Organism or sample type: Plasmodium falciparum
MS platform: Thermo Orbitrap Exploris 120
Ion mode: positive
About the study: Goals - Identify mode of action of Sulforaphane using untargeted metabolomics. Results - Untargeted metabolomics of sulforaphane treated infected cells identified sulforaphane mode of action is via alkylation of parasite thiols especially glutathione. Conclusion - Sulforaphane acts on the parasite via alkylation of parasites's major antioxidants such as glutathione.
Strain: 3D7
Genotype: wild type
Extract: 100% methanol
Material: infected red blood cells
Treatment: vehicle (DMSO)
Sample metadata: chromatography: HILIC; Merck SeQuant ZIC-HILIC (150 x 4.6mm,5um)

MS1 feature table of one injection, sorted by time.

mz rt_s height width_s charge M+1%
227.168 420 4.2e5 18 - -
112.087 421 1.3e6 89 - -
262.645 421 7.1e5 18 - -
639.575 421 3.4e5 67 - -
128.071 422 6.2e5 83 - -
727.842 426 4.4e5 19 - -
213.095 426 3.4e5 6 - -
340.273 427 5.1e5 23 - -
328.139 427 3.7e5 18 - -
229.182 427 3.6e5 8 - -
212.089 427 3.6e5 20 - -
765.378 427 2.8e5 14 - -
277.199 427 2.5e5 45 - -
125.071 427 2.4e5 46 - -
272.160 428 5.8e5 17 - -
679.550 428 5.5e5 22 - -
513.238 428 4.8e5 21 - -
106.086 428 4.2e5 45 - -
361.139 428 3.4e5 16 - -
364.708 428 2.9e5 14 - -
501.267 428 1.1e6 15 - -
300.278 428 7.0e5 37 - -
340.249 428 4.4e5 14 - -
207.124 428 4.0e5 100 - -
104.071 429 1.5e6 91 - -
462.349 430 2.4e6 38 1 18
199.217 430 6.8e5 70 - -
727.341 430 5.7e5 23 - -
288.093 430 5.1e5 87 - -
428.276 430 3.2e5 35 - -
174.128 430 2.5e5 77 - -
680.554 430 2.3e5 5 - -
625.323 431 8.7e5 16 1 29
229.182 431 3.1e5 20 - -
502.271 431 2.7e5 14 - -
613.182 431 2.6e5 68 - -
250.051 431 2.5e5 44 - -
213.095 432 4.1e5 7 - -
72.044 432 3.1e5 38 - -
233.915 432 3.0e5 24 - -
308.091 432 2.4e5 40 - -
234.077 433 7.7e5 46 - -
374.204 434 2.4e5 11 - -
217.118 436 2.4e5 24 - -
113.107 439 8.2e5 93 - -
194.085 439 7.3e5 92 - -
133.133 439 6.0e5 127 - -
186.124 439 6.7e5 111 - -
227.168 439 3.4e5 17 - -
212.104 439 2.9e5 37 - -
418.291 440 1.4e6 27 1 25
355.223 440 5.6e5 37 - -
212.089 440 4.1e5 28 - -
172.116 440 3.4e5 74 - -
227.655 440 3.3e5 18 - -
652.333 440 3.2e5 15 - -
454.302 440 2.7e5 25 - -
462.851 441 1.2e6 40 - -
213.094 441 3.8e5 10 - -
778.012 441 2.7e5 6 - -
136.062 442 2.0e6 12 - -
423.183 442 8.8e5 42 - -
444.245 442 4.4e5 16 - -
326.182 442 3.7e5 17 - -
190.107 442 3.6e5 78 - -
318.145 442 2.7e5 14 - -
655.345 442 2.3e5 24 - -
116.071 444 2.6e5 82 - -
423.235 446 2.1e6 15 - -
298.151 446 1.2e6 16 - -
175.108 446 8.8e5 20 - -
150.112 446 3.2e5 11 - -
187.126 446 2.5e5 33 - -
212.121 447 2.3e6 16 - -
162.149 447 2.1e6 30 - -
348.773 447 8.2e5 40 - -
235.689 447 8.1e5 41 - -
395.215 447 6.5e5 30 - -
340.246 447 5.2e5 20 - -
212.089 447 4.5e5 17 - -
374.161 447 4.0e5 11 - -
550.751 447 2.9e5 11 - -
176.128 447 2.4e5 15 - -
537.166 448 6.6e5 19 - -
162.076 448 2.9e5 16 - -
542.428 448 2.8e5 10 - -
255.145 449 1.4e6 19 1 19
554.285 449 8.2e5 15 1 33
286.176 449 7.9e5 15 2 41
375.239 449 6.7e5 31 - -
214.099 449 5.1e5 60 - -
424.239 449 4.8e5 17 - -
661.334 449 4.0e5 11 - -
212.623 450 6.0e5 15 - -
213.094 450 3.8e5 11 - -
340.249 450 3.7e5 9 - -
760.312 450 2.9e5 5 - -
956.638 450 2.4e5 5 - -
90.091 450 2.1e6 5 - -
312.192 450 4.5e5 20 - -
340.273 450 4.5e5 51 - -
724.570 451 1.5e6 90 - -
413.207 451 1.2e6 14 1 15
277.062 451 7.8e5 46 - -
472.176 451 5.1e5 17 - -
568.159 451 4.8e5 13 - -
330.060 451 3.5e5 15 - -
350.268 451 3.3e5 26 - -
549.748 452 1.4e6 14 2 54
698.526 452 6.8e5 27 - -
493.244 452 6.6e5 15 - -
237.196 452 5.6e5 61 - -
400.219 452 4.3e5 26 - -
996.669 452 2.5e5 19 - -
114.066 453 1.1e6 10 - -
246.145 453 4.9e5 26 - -
352.165 453 4.7e5 12 - -
269.080 453 4.3e5 16 - -
300.780 453 3.0e5 11 - -
348.257 453 2.8e5 9 - -
998.685 454 1.5e6 39 - -
1027.719 454 3.9e5 26 - -
129.102 454 3.5e5 70 - -
215.094 454 3.0e5 47 - -
231.134 454 3.0e5 60 - -
571.345 454 2.7e5 13 - -
99.055 454 2.5e5 68 - -
697.523 455 1.5e6 37 - -
710.275 455 5.3e5 25 - -
90.091 456 2.4e6 5 - -
484.244 456 4.9e5 23 - -
270.148 456 2.8e5 16 - -
239.098 457 2.0e6 9 - -
95.060 457 1.4e6 94 - -
948.374 457 3.8e5 29 - -
349.274 457 3.8e5 13 - -
187.108 457 2.4e5 58 - -
498.402 458 1.9e6 98 - -
679.549 458 5.3e5 9 - -
212.102 458 5.0e5 62 - -
1000.691 458 3.1e5 26 - -
240.632 459 6.7e5 19 - -
686.201 459 6.6e5 107 - -
205.118 459 2.6e5 17 - -
578.274 459 2.6e5 52 - -
225.098 460 1.8e6 16 - -
294.155 460 1.1e6 18 1 20
327.170 460 6.3e5 19 - -
532.254 460 6.1e5 17 - -
219.098 460 6.0e5 10 - -
212.089 460 5.1e5 37 - -
443.217 460 4.6e5 18 - -
491.184 460 4.4e5 15 - -
227.168 460 3.6e5 37 - -
331.254 460 2.6e5 26 - -
90.091 460 2.5e6 6 - -
679.473 460 6.5e5 114 - -
432.307 460 6.3e5 58 - -
499.405 460 6.0e5 68 - -
790.844 460 4.8e5 8 - -
213.095 460 4.7e5 16 - -
760.361 460 2.9e5 10 - -
245.150 460 2.4e5 50 - -
212.090 461 4.0e5 14 - -
679.481 461 3.4e5 8 - -
1024.700 461 3.2e5 29 - -
86.060 461 2.7e5 19 - -
538.119 461 2.7e5 16 - -
671.795 462 2.7e5 10 - -
163.152 462 2.3e5 26 - -
656.301 463 2.3e6 17 - -
804.851 463 6.9e5 19 - -
628.287 463 6.3e5 13 - -
893.395 463 6.0e5 18 1 47
1026.716 463 6.0e5 35 - -
239.075 463 3.9e5 21 - -
200.097 463 3.7e5 9 - -
276.144 463 3.1e5 21 - -
198.149 463 2.6e5 15 - -
885.409 463 2.3e5 15 - -
399.187 464 1.1e6 17 - -
685.300 464 7.4e5 19 - -
972.674 464 3.4e5 91 - -
684.783 465 3.2e5 10 - -
72.811 465 3.1e5 16 - -
253.085 466 1.6e6 15 - -
409.212 466 1.0e6 46 - -
804.350 466 9.6e5 20 1 48
760.644 466 9.3e5 5 - -
725.573 466 6.7e5 50 - -
476.329 466 6.1e5 23 - -
327.206 466 5.6e5 41 - -
381.177 466 5.6e5 16 - -
370.209 466 5.0e5 20 - -
340.275 466 4.4e5 8 - -
855.351 466 3.6e5 9 - -
384.188 466 3.6e5 27 - -
376.221 466 3.0e5 12 - -
684.883 466 2.9e5 5 - -
1042.448 466 2.9e5 16 - -
348.257 466 2.7e5 11 - -
999.687 467 8.8e5 34 - -
684.381 467 7.7e5 9 - -
567.281 467 5.4e5 14 - -
212.102 467 4.9e5 12 - -
657.304 467 4.6e5 17 - -
199.181 467 4.5e5 106 - -
350.186 467 4.4e5 39 - -
613.182 467 3.6e5 27 - -
956.403 467 3.0e5 9 - -
512.291 467 2.9e5 18 - -
734.278 468 3.5e5 14 - -
279.093 468 3.0e5 26 - -
536.166 469 1.1e6 24 - -
88.076 469 6.3e5 5 - -
538.163 469 4.1e5 16 - -
687.201 469 3.2e5 32 - -
618.423 469 2.4e5 10 - -
329.182 470 1.1e6 15 - -
244.111 470 8.4e5 14 - -
453.327 470 6.4e5 23 - -
855.476 470 6.1e5 19 - -
452.199 470 6.0e5 46 - -
760.201 470 5.1e5 5 - -
797.843 470 3.8e5 11 - -
255.109 470 3.5e5 7 - -
489.767 470 3.2e5 10 - -
312.265 470 3.1e5 44 - -
880.382 470 6.6e5 11 - -
924.400 470 5.9e5 9 - -
685.802 470 5.7e5 18 - -
276.728 470 4.5e5 5 - -
343.173 470 3.6e5 16 - -
805.852 470 2.9e5 13 - -
88.076 471 6.5e5 14 - -
103.054 471 2.9e5 10 - -
500.190 472 4.8e5 40 - -
453.193 472 3.8e5 12 - -
526.373 472 3.5e5 16 - -
455.217 472 3.3e5 32 - -
130.050 472 3.2e5 19 - -
905.680 472 2.9e5 12 - -
821.348 472 2.9e5 15 - -
798.344 472 2.5e5 8 - -
542.428 472 2.5e5 20 - -
276.101 473 1.1e6 15 - -
511.288 473 9.5e5 20 - -
213.123 473 8.0e5 18 - -
684.582 473 7.3e5 13 - -
699.256 473 3.6e5 14 - -
469.339 473 3.1e5 5 - -
927.395 473 2.5e5 8 - -
226.180 473 2.4e5 12 - -
215.176 474 3.6e5 21 - -
881.386 474 2.7e5 7 - -
231.251 474 2.7e5 23 - -
760.313 475 8.0e5 7 - -
923.398 475 5.3e5 21 2 82
229.182 475 3.3e5 33 - -
455.250 475 2.3e5 9 - -
452.190 476 1.8e6 45 - -
302.125 476 9.5e5 5 - -
760.424 476 7.1e5 23 3 126
515.161 476 6.3e5 67 - -
263.168 476 5.0e5 16 - -
393.311 476 3.3e5 18 - -
690.289 476 3.3e5 29 - -
941.398 476 3.0e5 6 - -
821.848 476 2.9e5 10 - -
349.274 476 2.4e5 9 - -
684.683 477 9.6e5 18 - -
319.140 477 5.3e5 19 - -
698.255 477 4.4e5 17 - -
806.570 477 2.5e5 8 - -
475.326 478 1.8e6 31 - -
855.852 478 3.6e5 8 - -
182.190 478 2.8e5 5 - -
760.870 479 5.5e5 11 - -
432.183 479 3.3e5 30 - -
760.981 479 3.2e5 5 - -
138.043 480 9.5e5 11 - -
273.084 480 7.5e5 8 - -
182.104 480 6.4e5 9 - -
234.145 480 3.9e5 11 - -
739.281 480 3.9e5 35 - -
760.537 480 1.3e6 6 - -
926.392 480 5.9e5 25 - -
442.257 480 5.1e5 19 - -
855.726 480 4.8e5 9 - -
977.384 480 4.0e5 12 - -
213.087 480 3.8e5 15 - -
964.893 480 3.1e5 13 - -
818.368 480 3.0e5 15 - -
168.077 480 2.9e5 6 - -
231.098 480 2.6e5 5 - -
472.376 480 2.4e5 18 - -
239.063 481 5.9e5 9 - -
939.896 481 5.4e5 16 - -
581.341 481 3.7e5 14 - -
845.342 481 3.5e5 25 - -
297.159 481 2.9e5 16 - -
375.145 482 2.2e6 13 1 16
74.096 482 1.0e6 117 - -
627.433 482 5.3e5 123 - -
192.138 482 4.7e5 42 - -
370.110 482 4.4e5 17 - -
255.109 482 3.7e5 10 - -
239.200 482 2.6e5 7 - -
820.847 483 5.5e5 30 - -
466.197 483 4.5e5 11 - -
239.129 484 1.3e6 11 - -
684.482 484 9.5e5 8 - -
145.133 484 9.2e5 16 - -
965.394 484 5.9e5 5 - -
435.332 484 2.4e5 7 - -
239.083 485 8.3e5 16 - -
753.259 485 5.6e5 42 - -
239.067 485 5.5e5 12 - -
940.398 485 4.8e5 26 - -
855.602 486 1.1e6 10 - -
88.076 486 8.4e5 9 - -
453.323 486 6.4e5 4 - -
239.050 486 3.6e5 11 - -
484.386 486 3.2e5 5 - -
239.142 487 8.0e5 5 - -
112.050 487 6.8e5 3 - -
285.167 487 6.4e5 11 - -
100.112 487 4.6e5 15 - -
690.290 487 3.6e5 7 - -
674.351 487 3.3e5 7 - -
144.102 488 1.3e6 10 - -
159.149 488 8.3e5 7 - -
760.757 488 3.1e5 8 - -
611.333 488 2.9e5 12 - -
337.679 489 1.6e6 14 2 35
684.281 489 5.4e5 7 - -
130.050 489 5.3e5 20 - -
760.361 490 4.4e5 22 - -
199.180 490 4.2e5 8 - -
477.240 490 7.5e5 11 - -
213.095 490 2.9e5 6 - -
471.354 491 1.8e6 69 - -
481.206 491 1.0e6 22 - -
328.190 491 1.0e6 47 - -
584.438 491 8.6e5 16 - -
237.090 491 7.8e5 26 - -
239.164 491 5.1e5 12 - -
288.093 491 4.8e5 5 - -
940.897 491 4.2e5 25 - -
900.902 492 6.6e5 5 - -
1034.437 492 5.3e5 10 - -
845.844 492 4.2e5 7 - -
456.353 492 3.8e5 5 - -
760.536 493 1.3e6 13 - -
241.094 493 5.9e5 16 - -
848.396 493 4.3e5 15 - -
715.262 494 5.8e5 20 - -
585.441 494 4.9e5 11 - -
1033.103 495 1.1e6 20 - -
836.353 495 9.8e5 18 - -
955.903 495 9.3e5 10 - -
131.118 495 7.5e5 13 - -
285.120 495 3.9e5 5 - -
780.851 496 1.3e6 13 2 72
847.401 496 1.1e6 15 - -
760.869 496 9.5e5 7 - -
900.400 496 7.6e5 5 - -
221.096 496 7.1e5 11 - -
99.092 496 4.9e5 21 - -
81.977 496 4.4e5 24 - -
195.080 496 4.2e5 16 - -
419.214 497 5.1e5 8 - -
371.197 497 4.1e5 9 - -
716.521 497 3.6e5 7 - -
477.234 498 1.5e6 25 - -
242.099 498 9.6e5 15 - -
119.302 498 4.1e5 19 - -
112.087 498 3.0e5 10 - -
835.853 499 2.0e6 22 - -
480.213 499 1.3e6 23 - -
1033.437 499 1.1e6 7 3 116
1032.769 499 7.5e5 23 - -
76.076 499 6.2e5 8 - -
477.156 499 5.6e5 7 - -
239.085 500 1.8e6 5 - -
715.806 500 7.4e5 16 - -
152.038 500 5.1e5 21 - -
538.119 500 4.9e5 8 - -
453.364 500 4.4e5 5 - -
79.701 500 4.0e5 24 - -
239.125 501 1.9e6 5 - -
239.072 501 9.7e5 17 - -
239.058 501 9.1e5 20 - -
79.590 501 8.8e5 24 - -
105.934 501 8.6e5 23 - -
719.304 501 7.0e5 16 - -
203.086 502 2.4e6 18 - -
612.182 502 7.3e5 135 - -
836.853 502 6.4e5 15 - -
760.361 503 5.3e5 14 2 126
